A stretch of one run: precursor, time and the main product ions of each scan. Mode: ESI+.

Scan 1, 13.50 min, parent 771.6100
81.0675: 57 | 127.1132: 93 | 131.0671: 55 | 131.1118: 48 | 215.1497: 43 | 236.1267: 50 | 241.1044: 69 | 260.0609: 131 | 261.2157: 43 | 261.2303: 57 | 277.2145: 50 | 354.2658: 43 | 364.2646: 129 | 401.3828: 43 | 455.3504: 67 | 474.3575: 57 | 487.4290: 50 | 491.3736: 119 | 555.2686: 43 | 560.4471: 72 | 562.4432: 43 | 564.5004: 52 | 597.5001: 93 | 599.5215: 57 | 600.5145: 50 | 601.4625: 43 | 727.4896: 48 | 736.6110: 81 | 753.6081: 134 | 771.6138: 999

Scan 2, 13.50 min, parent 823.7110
155.1824: 49 | 224.1756: 136 | 233.1759: 104 | 238.1814: 55 | 312.2208: 65 | 367.9750: 65 | 491.3726: 242 | 492.3577: 57 | 492.3780: 55 | 507.3618: 55 | 508.3970: 63 | 522.4124: 393 | 523.4122: 79 | 523.4670: 161 | 524.4714: 128 | 536.4373: 177 | 537.4912: 65 | 540.4303: 226 | 541.4300: 136 | 550.4514: 142 | 551.4359: 57 | 551.5031: 57 | 568.4683: 104 | 607.5021: 218 | 610.2369: 57 | 656.3795: 90 | 657.4737: 55 | 741.9998: 74 | 742.9678: 52 | 746.5388: 79 | 771.6082: 221 | 778.6351: 250 | 778.6663: 999 | 779.6655: 677 | 810.0260: 101 | 823.7078: 57

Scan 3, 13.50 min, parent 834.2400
147.0702: 84 | 197.1938: 72 | 209.0376: 70 | 221.0826: 211 | 222.0865: 119 | 223.0845: 93 | 281.0531: 255 | 281.0622: 213 | 281.1212: 58 | 282.0443: 70 | 282.0603: 75 | 283.0479: 306 | 283.0629: 58 | 284.0490: 96 | 295.1142: 64 | 341.0131: 240 | 355.0681: 843 | 355.0841: 657 | 356.0750: 617 | 357.0674: 999 | 358.0577: 84 | 358.0867: 142 | 391.7505: 70 | 416.0342: 61 | 417.0356: 58 | 430.0690: 72 | 431.0916: 275 | 503.1181: 70 | 504.1208: 90 | 505.1149: 229 | 506.1241: 78 | 533.4299: 96 | 579.1364: 119 | 725.8364: 70 | 791.5170: 139 | 834.2440: 680

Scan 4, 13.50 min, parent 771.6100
153.1702: 972 | 173.1520: 526 | 175.1365: 500 | 213.1139: 473 | 291.8842: 631 | 389.2579: 894 | 417.3359: 473 | 512.8109: 631 | 580.5552: 999 | 585.4022: 500 | 619.2875: 815 | 657.4894: 841 | 660.2957: 578 | 660.5927: 473 | 714.4966: 578 | 726.4601: 473 | 737.5495: 552 | 766.5075: 526

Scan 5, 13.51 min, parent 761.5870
266.0659: 30 | 358.0498: 30 | 476.2301: 43 | 477.3168: 33 | 508.3694: 31 | 523.3959: 30 | 556.4034: 55 | 586.2130: 30 | 591.4524: 56 | 611.1521: 30 | 715.4660: 46 | 730.9881: 73 | 754.2820: 36 | 761.5901: 999

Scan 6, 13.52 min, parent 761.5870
137.0720: 28 | 299.2443: 29 | 341.3006: 31 | 357.0601: 31 | 434.2127: 43 | 486.9638: 32 | 504.1071: 34 | 505.3339: 34 | 531.3456: 85 | 589.9447: 31 | 601.5060: 68 | 602.4848: 35 | 679.9901: 28 | 693.6128: 31 | 761.5894: 999

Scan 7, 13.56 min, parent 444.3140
73.0465: 230 | 121.0626: 319 | 147.0600: 268 | 166.1227: 243 | 223.0558: 255 | 247.1322: 230 | 264.1563: 549 | 320.1693: 230 | 341.0181: 792 | 444.3140: 999

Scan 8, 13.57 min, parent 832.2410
165.1292: 29 | 207.0332: 90 | 221.0866: 148 | 222.0885: 35 | 281.0524: 131 | 282.0538: 43 | 341.0145: 90 | 342.0323: 30 | 355.0732: 999 | 356.0721: 146 | 357.0756: 55 | 415.0316: 46 | 415.0447: 50 | 429.0865: 150 | 430.0831: 27 | 430.0976: 40 | 503.1082: 186 | 504.1020: 76 | 577.1304: 49 | 577.1475: 33 | 737.5000: 20 | 804.4919: 31 | 832.2346: 151

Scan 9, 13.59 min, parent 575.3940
109.0990: 172 | 121.1020: 155 | 193.1584: 155 | 229.1475: 241 | 235.0972: 189 | 301.0899: 181 | 345.2181: 155 | 538.8187: 999

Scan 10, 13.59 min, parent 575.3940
100.0797: 232 | 298.3479: 293 | 309.2172: 212 | 492.9529: 565 | 518.3016: 414 | 530.2177: 182 | 534.5342: 999 | 535.0018: 737

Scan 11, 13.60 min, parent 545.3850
69.0690: 214 | 151.0981: 205 | 161.0981: 171 | 211.1887: 154 | 267.0858: 154 | 291.2383: 222 | 313.1349: 171 | 323.1458: 171 | 333.1158: 154 | 345.2355: 999 | 380.1933: 171 | 499.2580: 162

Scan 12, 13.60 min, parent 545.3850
95.0825: 627 | 131.0724: 697 | 360.3979: 999 | 450.9520: 859 | 455.2364: 744 | 463.9234: 441 | 517.3047: 976 | 527.4796: 999

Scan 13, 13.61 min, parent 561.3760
133.0875: 103 | 197.1340: 114 | 308.2645: 98 | 349.1893: 114 | 501.3506: 119 | 522.0023: 141 | 561.3771: 999

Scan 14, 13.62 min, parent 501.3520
135.0821: 191 | 143.0925: 93 | 164.0865: 118 | 165.0390: 250 | 167.0641: 353 | 179.0622: 294 | 219.0269: 137 | 277.1566: 206 | 277.1765: 118 | 295.1451: 99 | 295.1710: 999 | 310.1349: 162 | 320.1420: 137 | 344.7087: 485 | 351.0939: 122 | 439.3503: 93 | 461.3053: 132

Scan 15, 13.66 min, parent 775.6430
147.0644: 139 | 149.0473: 70 | 223.0652: 85 | 224.0611: 70 | 266.9972: 93 | 268.0026: 70 | 281.0510: 443 | 282.0525: 225 | 283.2727: 136 | 297.0829: 159 | 341.0100: 81 | 355.0466: 85 | 355.0670: 999 | 355.0929: 217 | 356.0855: 70 | 371.1008: 538 | 371.1196: 834 | 372.1075: 139 | 389.1123: 77 | 401.2962: 101 | 415.0259: 164 | 415.0373: 108 | 429.0748: 205 | 429.0910: 650 | 430.0991: 70 | 445.1193: 377 | 446.1349: 101 | 503.1074: 526 | 503.1314: 329 | 519.1478: 70 | 533.4130: 81 | 580.1328: 105 | 601.5181: 139 | 633.4767: 85 | 775.6465: 492

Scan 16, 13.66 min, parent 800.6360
133.0945: 21 | 157.0980: 21 | 161.0915: 21 | 231.1583: 32 | 233.1877: 62 | 264.1535: 19 | 264.1657: 20 | 355.0861: 24 | 425.2303: 19 | 463.4164: 22 | 464.4155: 24 | 471.9420: 40 | 570.1592: 38 | 719.6456: 21 | 759.7093: 19 | 800.6420: 999

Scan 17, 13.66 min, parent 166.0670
63.9450: 49 | 77.0381: 57 | 80.0504: 57 | 83.0626: 49 | 93.0749: 49 | 96.0670: 54 | 103.0493: 54 | 103.0570: 178 | 107.0559: 49 | 107.0671: 175 | 121.0919: 121 | 123.0733: 49 | 123.0790: 56 | 124.0865: 999 | 124.0961: 277 | 138.0061: 54 | 148.1146: 49 | 149.1192: 132

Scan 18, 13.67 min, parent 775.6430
221.0800: 35 | 221.0913: 65 | 223.0562: 75 | 223.0635: 192 | 224.0609: 35 | 266.9998: 33 | 281.0207: 35 | 281.0381: 139 | 281.0527: 376 | 281.0707: 50 | 281.1063: 35 | 282.0605: 62 | 297.0839: 283 | 298.0816: 99 | 341.0143: 99 | 341.0226: 264 | 341.0407: 68 | 342.0295: 33 | 355.0711: 999 | 355.0888: 169 | 371.1006: 999 | 372.1006: 219 | 372.1164: 98 | 429.0893: 453 | 430.0784: 92 | 430.0972: 320 | 445.1027: 88 | 445.1240: 456 | 446.1238: 86 | 503.1126: 329 | 504.1147: 89 | 519.1387: 62 | 591.3709: 51 | 640.3397: 34 | 758.6638: 58 | 775.6393: 212

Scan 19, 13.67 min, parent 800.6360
146.9962: 16 | 172.1666: 29 | 233.1841: 22 | 264.1635: 19 | 327.2014: 22 | 467.0580: 28 | 496.3318: 19 | 543.6644: 21 | 593.5065: 30 | 655.3013: 24 | 714.6021: 28 | 754.6486: 22 | 757.0471: 18 | 800.6416: 999

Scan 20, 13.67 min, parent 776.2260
147.0637: 27 | 221.0901: 20 | 223.0656: 132 | 267.0043: 27 | 281.0529: 418 | 282.0544: 55 | 297.0880: 118 | 298.0906: 26 | 341.0188: 125 | 355.0706: 657 | 356.0729: 147 | 356.0868: 44 | 371.1013: 999 | 372.0988: 154 | 372.1219: 25 | 373.0984: 34 | 415.0465: 38 | 429.0913: 454 | 430.0905: 123 | 445.1222: 390 | 446.1133: 42 | 446.1316: 31 | 503.1159: 102 | 504.1068: 52

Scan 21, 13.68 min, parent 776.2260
149.0423: 29 | 221.0869: 37 | 223.0674: 148 | 267.0011: 32 | 281.0522: 394 | 282.0551: 42 | 297.0832: 142 | 298.0874: 20 | 341.0186: 113 | 342.0142: 27 | 355.0718: 734 | 356.0704: 138 | 356.0846: 37 | 371.1017: 999 | 372.1032: 233 | 415.0385: 31 | 429.0901: 390 | 430.0898: 83 | 445.1211: 258 | 446.1201: 77 | 503.1086: 93 | 504.1130: 34

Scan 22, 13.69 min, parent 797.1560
116.0846: 28 | 291.1086: 32 | 291.2301: 28 | 327.2339: 52 | 461.3083: 39 | 551.5131: 35 | 552.4051: 28 | 713.9509: 35 | 734.4619: 51 | 751.5298: 30 | 769.5164: 32 | 770.5208: 33 | 797.1631: 999

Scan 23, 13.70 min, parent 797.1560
150.1207: 733 | 175.1300: 599 | 375.2258: 633 | 462.2975: 766 | 490.4169: 666 | 551.5205: 599 | 553.5012: 799 | 661.4708: 899 | 715.9356: 999 | 752.6243: 633 | 780.5303: 932

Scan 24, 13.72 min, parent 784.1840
187.1546: 40 | 347.4289: 38 | 361.1212: 45 | 431.3977: 43 | 459.4059: 43 | 505.3180: 38 | 539.4291: 53 | 742.9867: 51 | 744.5547: 43 | 749.6244: 49 | 784.1923: 999

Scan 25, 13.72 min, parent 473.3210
95.0894: 521 | 100.1148: 521 | 107.0858: 434 | 119.9616: 456 | 151.0791: 565 | 159.1171: 999 | 234.1116: 434 | 351.8047: 608 | 456.2317: 391 | 456.3090: 412

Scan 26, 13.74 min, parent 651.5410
239.1966: 70 | 309.2008: 70 | 379.0403: 63 | 467.2573: 70 | 551.2598: 70 | 590.9379: 63 | 606.5843: 73 | 651.5383: 999

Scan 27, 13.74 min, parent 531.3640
121.0652: 699 | 121.1035: 999 | 365.1261: 966

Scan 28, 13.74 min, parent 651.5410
246.1811: 549 | 303.0648: 999 | 303.1219: 824 | 312.2815: 450 | 339.3543: 624 | 462.0656: 475 | 493.7363: 874 | 549.0294: 999 | 602.4125: 524 | 613.5795: 674 | 615.5280: 649 | 623.3464: 574 | 646.2032: 500

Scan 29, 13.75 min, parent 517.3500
147.0657: 585 | 259.0441: 439 | 281.0564: 804 | 418.2541: 999 | 436.9422: 560 | 437.2099: 512 | 442.3799: 633 | 499.1342: 463

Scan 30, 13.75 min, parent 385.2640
97.0722: 683 | 133.0591: 333 | 209.1197: 613 | 215.1395: 473 | 219.9892: 403 | 284.2018: 578 | 371.1194: 999 | 385.2680: 788

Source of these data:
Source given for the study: cover crops
Preparation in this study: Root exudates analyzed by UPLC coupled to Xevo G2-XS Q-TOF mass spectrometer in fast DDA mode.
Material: root exudate
Dataset: CoverCrop RootExudates LCMS/MS DDA
